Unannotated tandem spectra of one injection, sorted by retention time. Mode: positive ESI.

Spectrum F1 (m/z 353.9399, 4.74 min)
106.068  60
148.074  52
151.098  50
173.102  54
180.041  45
180.102  44
187.032  45
194.912  48
212.922  84
220.019  46
223.010  59
230.930  57
243.818  53
243.868  44
248.945  48
256.885  45
257.951  47
270.902  57
272.893  73
273.127  46
276.897  48
279.895  50
285.870  47
290.142  45
298.111  45
312.912  62
328.879  50
331.139  100

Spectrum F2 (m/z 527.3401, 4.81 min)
95.011  32
177.165  29
187.078  37
233.142  31
255.035  31
267.219  31
273.121  28
359.860  34
368.344  34
374.904  31
379.457  35
385.095  29
390.358  28
403.182  28
416.489  30
419.345  28
426.837  30
442.160  35
444.805  28
448.827  35
449.224  27
461.462  37
470.263  29
493.596  30
511.202  29
518.672  34
525.298  27
527.342  100

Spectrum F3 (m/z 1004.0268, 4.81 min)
183.090  33
384.202  40
631.183  44
717.721  49
729.391  25
783.383  33
785.295  52
812.599  31
816.342  24
820.766  39
839.193  29
847.695  26
863.962  27
865.144  38
866.860  28
872.665  37
878.159  45
888.528  31
904.384  35
910.319  40
912.542  45
932.592  25
939.003  29
944.011  100
945.001  29
988.318  25
992.552  32
1000.354  28

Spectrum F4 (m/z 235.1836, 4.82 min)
108.961  40
120.955  46
140.030  55
140.984  47
146.914  52
158.972  46
161.064  42
161.962  47
163.096  39
166.939  50
168.927  60
170.969  38
182.919  43
183.917  48
186.934  34
191.943  77
192.946  41
193.950  40
196.922  33
198.927  100
200.944  56
204.919  52
205.946  58
208.928  36
210.925  56
212.944  33
218.938  33
230.944  45

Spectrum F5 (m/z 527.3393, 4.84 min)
123.044  39
154.087  39
163.079  57
190.982  40
196.141  41
251.150  42
265.054  43
278.149  39
281.185  42
308.125  53
341.102  39
344.108  46
351.393  39
357.121  43
364.355  39
380.299  47
415.304  44
425.304  45
431.144  55
433.217  39
441.186  48
470.794  63
492.390  47
493.185  49
511.247  43
511.792  50
525.247  39
527.342  100

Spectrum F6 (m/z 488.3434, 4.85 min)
95.050  21
126.096  22
173.139  19
227.182  19
261.193  20
265.151  19
271.209  56
276.896  24
312.905  27
322.979  22
349.929  26
352.882  21
365.207  20
381.281  37
383.306  25
388.120  19
388.897  31
390.354  22
396.378  22
401.326  22
405.439  19
410.311  25
411.304  29
428.319  100
429.323  41
430.334  54
471.324  22
488.339  96

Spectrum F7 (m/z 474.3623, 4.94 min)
125.099  17
133.068  21
147.117  20
161.135  19
180.110  17
191.143  18
198.130  18
215.111  19
230.076  17
256.215  23
262.833  18
269.126  17
273.226  38
298.108  18
313.881  17
325.053  17
341.073  18
373.864  20
385.308  32
394.281  19
396.339  23
414.342  100
415.344  38
416.343  30
456.354  24
457.350  27
458.133  17
472.316  19

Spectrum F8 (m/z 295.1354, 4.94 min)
105.074  15
107.051  70
108.052  25
117.999  26
121.066  100
122.069  27
136.032  15
145.068  15
147.080  21
149.062  15
152.956  15
156.901  15
172.087  18
173.062  24
186.899  17
204.947  15
210.911  17
214.917  15
221.936  15
223.105  16
230.932  15
234.914  15
242.924  15
248.003  17
262.101  18
269.920  14
270.918  14
272.917  18

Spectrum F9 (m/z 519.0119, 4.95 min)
118.086  41
223.094  43
228.137  44
260.178  38
261.164  38
265.229  39
266.105  37
276.185  39
290.159  44
294.135  42
294.217  38
295.129  38
346.151  41
352.293  45
371.885  64
392.871  36
395.479  100
401.773  57
410.137  38
424.476  38
434.871  38
447.382  47
451.494  78
455.832  45
484.268  38
485.251  38
500.803  37
517.322  59

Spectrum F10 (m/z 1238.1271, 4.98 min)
288.307  31
315.010  23
317.118  100
317.370  19
318.111  29
319.132  30
319.185  11
552.623  39
944.047  19
944.977  21
1034.083  38
1044.007  27
1061.746  45
1065.381  47
1067.077  27
1067.532  49
1070.577  19
1092.516  25
1119.613  18
1173.390  22
1185.584  48
1216.510  40

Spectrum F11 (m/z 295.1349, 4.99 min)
95.088  77
101.954  39
107.051  100
121.066  74
122.068  39
133.937  34
134.946  36
152.953  43
158.932  56
170.935  43
187.078  57
192.912  37
194.164  34
194.949  36
214.920  35
215.888  42
216.921  34
224.040  37
229.962  49
234.904  45
251.914  76
252.916  48
257.972  34
260.921  65
261.919  43
269.934  37
269.944  49
270.921  36

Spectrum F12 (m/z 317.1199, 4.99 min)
120.081  61
133.103  46
137.060  60
139.071  59
169.020  48
176.940  100
186.927  45
187.075  57
194.910  71
194.933  46
201.094  47
206.134  61
223.144  45
227.056  45
230.929  55
234.877  66
251.914  55
260.898  61
260.929  53
264.248  50
264.934  57
278.156  55
283.137  44
292.911  75
295.848  46
297.926  59
299.160  48
314.932  89

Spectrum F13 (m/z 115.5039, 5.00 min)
98.462  100

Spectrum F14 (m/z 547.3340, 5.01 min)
102.052  7
127.034  9
137.058  7
149.060  7
155.050  7
163.056  8
181.057  8
194.089  8
195.136  7
255.153  12
256.148  7
283.157  7
289.068  9
318.059  8
334.187  10
343.902  8
398.866  7
410.363  8
422.125  9
422.247  100
423.173  7
423.256  25
423.865  7
488.243  7
496.838  8
515.737  8
527.648  7
547.339  13

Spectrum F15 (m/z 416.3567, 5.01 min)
95.073  13
120.084  15
124.110  17
161.135  23
163.114  18
171.117  12
184.117  13
255.063  13
256.215  16
259.853  15
265.887  15
273.223  39
274.227  12
286.880  13
296.848  13
320.887  13
321.892  15
328.305  13
329.891  18
330.887  14
348.118  12
366.356  14
384.135  12
390.885  13
398.343  23
399.359  12
407.839  13
416.357  100

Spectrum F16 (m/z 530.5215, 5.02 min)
126.096  60
153.002  54
163.081  46
295.242  48
312.915  44
313.870  52
318.193  53
323.144  47
348.872  53
375.880  55
403.154  56
413.255  100
432.083  44
432.285  48
435.278  47
436.080  47
438.823  47
442.499  53
464.065  66
467.798  47
469.323  47
470.233  48
475.873  55
481.080  53
489.061  47
500.678  59
510.005  56
523.296  55

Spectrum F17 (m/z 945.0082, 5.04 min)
126.098  42
187.116  58
273.173  88
339.124  66
377.173  78
397.214  94
421.831  65
484.254  40
485.218  94
495.779  65
573.767  94
607.421  57
608.245  54
651.174  85
706.906  54
735.871  69
751.169  57
759.680  72
773.549  43
776.608  100
790.110  48
808.395  66
821.850  63
836.233  69
875.030  49
905.294  69
911.298  75
917.177  49

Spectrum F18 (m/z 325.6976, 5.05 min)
94.865  32
126.091  34
130.064  32
146.112  41
177.163  34
188.911  32
196.102  31
203.097  37
208.102  36
211.993  32
214.927  35
224.153  34
224.914  34
226.912  68
238.106  32
242.922  31
244.919  44
246.898  45
250.964  34
255.146  40
267.944  41
268.121  58
275.143  47
284.928  36
285.281  32
296.907  36
298.137  100
305.142  33

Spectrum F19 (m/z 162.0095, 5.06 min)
97.959  47
101.956  50
104.010  32
106.962  100
115.053  42
115.969  40
116.931  72
117.058  29
117.934  42
120.079  80
120.944  37
122.022  53
122.951  32
124.976  89
128.966  36
133.981  42
134.096  53
134.944  85
138.953  50
142.985  36
147.108  38
148.113  57
149.128  34
151.992  47
152.954  66
153.954  40
156.965  31
158.990  45

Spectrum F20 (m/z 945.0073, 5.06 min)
180.105  94
207.190  24
210.122  73
362.121  89
390.138  39
415.207  56
503.166  64
509.292  59
590.303  55
623.035  48
641.268  71
684.160  41
695.796  42
726.717  61
729.359  71
742.749  56
746.768  89
753.254  47
790.652  56
795.382  44
807.416  64
824.865  79
881.648  61
894.649  33
934.191  61
940.412  55
943.393  53
945.011  100

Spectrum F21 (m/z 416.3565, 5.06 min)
110.071  31
136.930  32
237.136  36
255.212  49
258.054  32
278.844  37
282.006  32
284.884  58
292.917  36
295.348  33
300.860  36
300.998  33
303.853  37
309.913  38
312.843  34
313.912  31
316.871  33
321.857  45
328.399  30
332.091  32
336.892  30
347.131  33
351.132  32
357.049  30
392.291  33
398.346  43
414.348  56
416.354  100

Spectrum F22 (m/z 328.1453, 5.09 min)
102.975  24
126.098  21
145.120  24
170.961  21
191.945  20
202.100  22
202.964  30
215.108  21
216.075  24
224.920  23
226.910  36
228.122  24
239.119  21
247.135  22
248.923  26
259.158  21
262.020  24
262.932  50
263.908  39
264.125  24
268.128  21
277.131  23
285.076  24
296.142  35
298.133  100
306.882  22
309.118  24
316.078  23

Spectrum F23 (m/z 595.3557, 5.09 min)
95.050  22
134.985  23
149.023  26
149.060  22
180.104  100
181.126  28
240.186  27
304.179  21
308.908  25
332.948  22
342.059  28
345.160  23
368.867  27
375.860  27
379.903  27
412.268  27
426.882  23
428.162  29
433.710  24
442.491  22
450.899  26
470.268  36
471.015  26
486.745  29
490.850  23
534.777  23
551.132  29
595.350  23

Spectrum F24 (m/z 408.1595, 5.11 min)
95.092  17
119.093  17
180.089  17
196.096  17
206.091  17
221.071  19
238.087  18
260.923  19
263.029  21
263.084  100
264.087  35
281.096  51
284.874  21
291.080  20
292.925  21
309.092  29
320.894  17
322.908  19
323.355  21
329.883  18
330.382  21
333.231  19
341.062  19
350.063  20
350.376  17
350.871  21
355.873  18
370.877  19

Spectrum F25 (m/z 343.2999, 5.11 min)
91.066  11
109.102  17
123.118  12
132.090  11
138.071  10
145.101  10
162.008  14
183.177  19
184.179  12
189.158  10
194.913  10
209.105  10
224.150  11
226.900  13
230.932  10
240.233  100
240.282  10
241.238  36
241.262  11
259.167  15
272.861  11
283.941  12
286.890  12
288.892  11
296.910  15
317.225  12
318.922  10
323.222  11

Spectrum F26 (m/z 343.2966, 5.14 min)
130.062  33
145.077  32
152.078  41
152.960  51
180.107  41
188.086  43
201.916  44
203.057  42
214.105  41
217.132  35
225.084  32
240.234  100
242.905  36
248.806  30
250.914  44
254.927  33
256.091  42
260.916  32
264.885  32
268.911  38
278.076  55
290.902  58
295.910  32
298.916  35
301.914  30
311.895  39
330.364  43
330.896  39

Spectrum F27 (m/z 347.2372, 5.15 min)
107.052  49
123.053  47
130.069  47
149.074  88
158.061  47
159.070  48
162.058  47
162.918  50
175.092  81
178.091  60
183.076  51
186.917  51
192.059  50
192.079  53
215.914  51
218.084  63
221.094  84
222.883  49
251.065  53
256.894  48
270.190  79
277.108  61
287.212  76
288.226  48
299.915  57
330.216  57
342.924  50
347.240  100

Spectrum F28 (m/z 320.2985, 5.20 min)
91.053  47
109.102  48
119.048  47
131.982  52
134.939  42
141.079  45
147.054  49
163.117  56
180.950  43
182.103  52
200.927  45
201.164  47
219.125  58
221.927  54
233.905  51
242.896  61
252.916  51
260.907  47
262.933  47
278.908  100
279.911  40
282.909  43
288.889  44
290.898  47
294.115  50
311.923  44
315.943  49
320.296  47

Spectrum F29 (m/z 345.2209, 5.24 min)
146.060  30
147.062  30
159.068  31
160.065  30
161.071  31
168.080  31
170.966  32
184.079  35
189.059  38
194.111  31
194.908  30
201.068  31
201.104  32
203.111  33
217.071  30
219.080  76
241.242  34
246.854  38
284.202  97
285.199  100
285.920  42
286.199  47
291.904  31
297.874  38
300.197  43
305.239  35
330.914  35
334.886  30

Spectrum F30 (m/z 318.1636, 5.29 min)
133.080  44
148.960  52
173.107  59
180.104  100
181.105  46
209.906  41
210.907  44
222.895  41
222.939  44
223.924  45
224.129  46
224.905  49
226.936  55
230.941  41
233.907  55
240.976  41
245.100  48
250.091  41
252.163  41
261.042  44
262.946  42
268.901  47
278.913  63
279.908  45
290.902  42
296.932  46
298.909  45
314.929  42

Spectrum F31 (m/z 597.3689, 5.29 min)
124.077  5
126.096  7
168.111  5
180.104  100
180.177  5
181.107  23
182.112  5
251.191  6
265.190  5
303.171  14
305.188  9
306.186  5
339.084  5
343.215  6
345.076  5
386.108  5
391.807  7
406.899  6
415.203  5
420.222  5
453.807  6
470.264  5
482.805  5
487.874  5
490.797  6
493.809  5
501.676  5
597.369  7

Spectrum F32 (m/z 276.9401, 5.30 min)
121.101  42
124.008  39
125.030  37
131.088  69
134.944  100
134.981  43
135.121  70
139.038  41
145.041  40
145.101  63
157.020  39
159.036  64
160.066  46
165.080  37
169.101  40
173.090  75
178.102  42
184.113  54
191.106  46
197.109  46
204.888  44
216.949  39
224.121  49
228.931  45
230.935  42
233.139  40
234.954  63
240.933  40

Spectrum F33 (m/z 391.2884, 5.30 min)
95.089  16
107.088  24
121.104  25
133.100  21
147.116  63
157.106  24
161.134  24
171.117  30
177.131  29
180.107  22
199.151  35
201.169  29
202.174  16
215.182  100
216.181  17
216.974  16
225.165  27
227.186  20
247.013  18
252.126  17
259.174  20
261.193  26
293.112  16
309.267  27
312.271  17
327.271  83
328.278  19
355.264  21

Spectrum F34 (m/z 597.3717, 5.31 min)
180.104  100
181.108  15
303.175  2
305.189  12

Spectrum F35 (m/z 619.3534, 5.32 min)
148.077  7
149.135  3
180.099  3
202.087  47
203.090  12
204.088  4
269.146  4
277.115  3
283.187  5
304.131  5
315.172  100
315.957  4
316.178  41
317.177  10
327.170  61
328.177  20
395.305  3
434.398  5
440.998  3
451.275  4
459.280  4
504.819  4
516.060  4
534.800  3
550.740  3
555.753  4
575.310  4
619.353  19

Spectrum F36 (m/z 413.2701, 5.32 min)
107.075  25
180.098  30
189.163  25
228.040  29
233.098  26
234.901  26
243.076  28
246.123  24
246.879  28
279.023  29
287.200  24
291.907  28
303.996  24
315.872  25
316.853  39
323.322  25
328.925  25
333.878  29
334.867  31
336.848  25
352.880  63
354.868  46
357.881  25
369.888  24
370.889  34
382.802  27
388.892  27
413.271  100

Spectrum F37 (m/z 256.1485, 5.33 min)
107.085  71
115.006  32
121.012  31
123.120  31
134.113  32
147.124  47
156.087  37
161.074  44
163.073  39
191.938  31
192.098  32
200.910  40
203.917  34
204.111  34
204.931  32
206.117  75
210.091  36
212.925  36
215.119  63
217.077  33
223.097  35
230.929  40
231.122  33
232.928  31
234.940  100
235.200  33
244.135  41
252.949  71

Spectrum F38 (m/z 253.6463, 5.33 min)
99.990  67
115.954  46
116.008  43
118.001  46
123.121  43
131.087  48
137.056  47
143.061  41
147.990  44
152.955  56
158.920  46
185.901  46
186.099  54
186.902  57
187.023  46
194.920  45
197.112  59
200.938  50
202.947  59
210.928  53
212.924  50
216.095  46
224.127  47
228.955  72
230.910  54
231.936  100
236.948  51
237.090  47

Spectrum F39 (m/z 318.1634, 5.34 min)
134.944  61
135.126  43
140.106  56
156.038  50
173.138  52
180.105  50
180.949  41
181.102  42
193.018  47
196.099  41
206.048  42
207.061  46
209.151  66
215.894  43
221.021  50
223.942  57
230.941  51
232.935  100
234.136  55
237.909  47
242.079  46
251.908  57
255.216  54
262.922  50
263.113  45
271.895  52
275.094  47
296.920  58

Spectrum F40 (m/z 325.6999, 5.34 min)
96.998  57
121.100  91
126.933  55
147.052  52
176.158  52
204.916  52
215.151  48
221.166  68
230.929  54
235.103  57
237.149  59
238.960  50
244.917  91
245.976  50
246.148  57
251.158  59
252.875  52
255.154  100
256.898  50
262.926  80
277.947  52
279.086  52
280.950  51
285.116  49
298.899  57
305.149  55
308.922  54
323.151  58

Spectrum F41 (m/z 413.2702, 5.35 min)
109.098  15
119.087  22
120.993  17
121.096  16
133.107  17
217.200  20
254.108  15
255.210  20
285.237  15
299.140  15
301.834  24
311.913  15
314.860  33
316.850  17
321.878  17
327.872  16
328.897  16
332.890  16
334.125  20
343.872  19
350.880  44
352.878  23
359.392  15
369.886  23
370.891  31
372.881  19
411.283  16
413.272  100

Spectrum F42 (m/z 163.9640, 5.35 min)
88.952  32
97.960  35
105.068  25
106.964  58
111.065  22
114.971  21
115.974  27
116.935  23
121.102  24
122.022  55
124.032  26
124.975  32
125.979  32
132.012  22
133.981  100
134.099  31
134.944  22
134.980  22
135.103  41
138.954  22
140.031  23
142.028  32
142.984  76
145.956  27
146.951  25
148.111  22
159.015  23
160.030  21

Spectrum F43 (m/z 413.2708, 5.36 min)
173.107  5
211.038  4
247.931  4
264.034  4
274.892  14
281.125  4
292.907  5
296.896  6
304.339  6
312.884  5
314.855  6
316.850  7
320.876  6
332.901  4
333.865  5
334.093  5
334.865  11
335.877  5
348.152  4
350.063  6
352.878  8
365.043  5
368.889  9
370.886  16
372.889  7
384.912  4
388.921  4
413.272  100

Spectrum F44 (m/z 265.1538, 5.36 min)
122.061  63
147.120  46
149.064  46
161.967  48
169.101  72
170.073  49
171.117  44
174.084  48
177.165  45
177.911  51
181.086  49
182.083  50
183.117  49
187.053  59
190.092  44
191.087  46
191.186  44
200.924  44
200.944  46
203.920  51
209.143  48
212.068  49
224.129  100
228.152  49
231.074  43
243.172  49
255.162  53
263.133  45

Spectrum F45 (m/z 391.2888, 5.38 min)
105.073  42
119.086  57
131.088  57
145.104  36
147.119  59
149.024  35
149.137  40
157.105  42
159.119  62
161.137  40
173.136  39
175.149  36
183.118  37
195.138  37
201.167  65
209.134  42
211.151  36
213.167  36
215.183  100
241.196  34
245.158  35
294.909  38
309.259  70
310.258  42
327.269  45
337.259  36
355.268  86
356.269  44

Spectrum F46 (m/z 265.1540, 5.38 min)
150.909  62
153.091  62
162.008  61
166.952  54
172.085  62
176.077  61
176.118  51
178.094  51
179.038  52
189.021  69
192.957  51
193.103  64
197.101  52
209.105  51
211.906  51
215.122  52
221.927  57
222.930  53
227.047  72
230.931  62
231.916  51
233.029  50
233.087  53
234.953  100
242.989  51
244.981  53
246.926  50
257.089  51

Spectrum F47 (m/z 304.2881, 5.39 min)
86.044  56
118.088  44
122.081  44
137.053  45
137.095  46
139.006  59
147.013  51
152.950  100
159.118  51
162.099  44
177.094  60
186.901  51
188.144  60
206.120  53
207.110  54
208.910  50
215.890  49
224.893  46
225.915  56
229.154  54
235.087  70
242.911  52
260.918  52
263.879  48
269.940  46
280.948  44
289.183  47
298.944  60

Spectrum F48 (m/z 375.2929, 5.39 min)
107.089  63
111.081  36
135.117  57
147.118  35
148.123  36
159.110  41
161.135  48
187.150  36
190.999  38
215.178  38
227.074  35
236.047  46
241.180  37
251.930  42
256.878  36
293.914  37
294.903  79
300.084  38
312.911  48
313.923  40
326.951  39
327.869  38
328.882  39
331.877  36
353.142  38
354.882  35
356.881  100
357.285  48

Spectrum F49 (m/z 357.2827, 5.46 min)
109.103  100
119.086  53
121.103  36
132.090  34
135.118  55
145.099  57
147.118  40
148.123  39
155.140  35
156.092  35
157.083  34
159.120  41
187.115  39
187.147  36
194.919  38
213.168  47
228.928  33
229.169  32
242.917  44
261.911  42
269.917  32
279.888  37
282.913  33
297.905  34
311.210  36
322.890  39
332.864  35
357.279  53

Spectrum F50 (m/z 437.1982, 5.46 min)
121.102  22
124.048  23
145.120  20
163.033  22
191.109  22
210.200  22
235.097  20
260.862  19
262.936  26
267.076  21
275.970  29
297.905  29
315.056  19
315.879  21
321.215  24
321.372  25
329.883  21
334.850  23
346.157  20
351.367  23
353.991  29
368.195  22
397.341  25
400.322  19
418.319  27
418.352  21
426.927  23
437.200  100

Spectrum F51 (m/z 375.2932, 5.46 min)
91.057  38
95.086  32
105.043  34
105.069  58
107.087  32
109.111  33
147.117  34
175.157  36
193.128  34
197.073  33
198.924  33
201.168  73
229.194  46
247.877  39
258.916  42
276.894  100
294.904  90
299.867  38
304.896  32
307.866  35
312.918  45
313.926  36
318.989  33
321.265  32
322.286  36
330.820  36
339.399  37
342.364  40
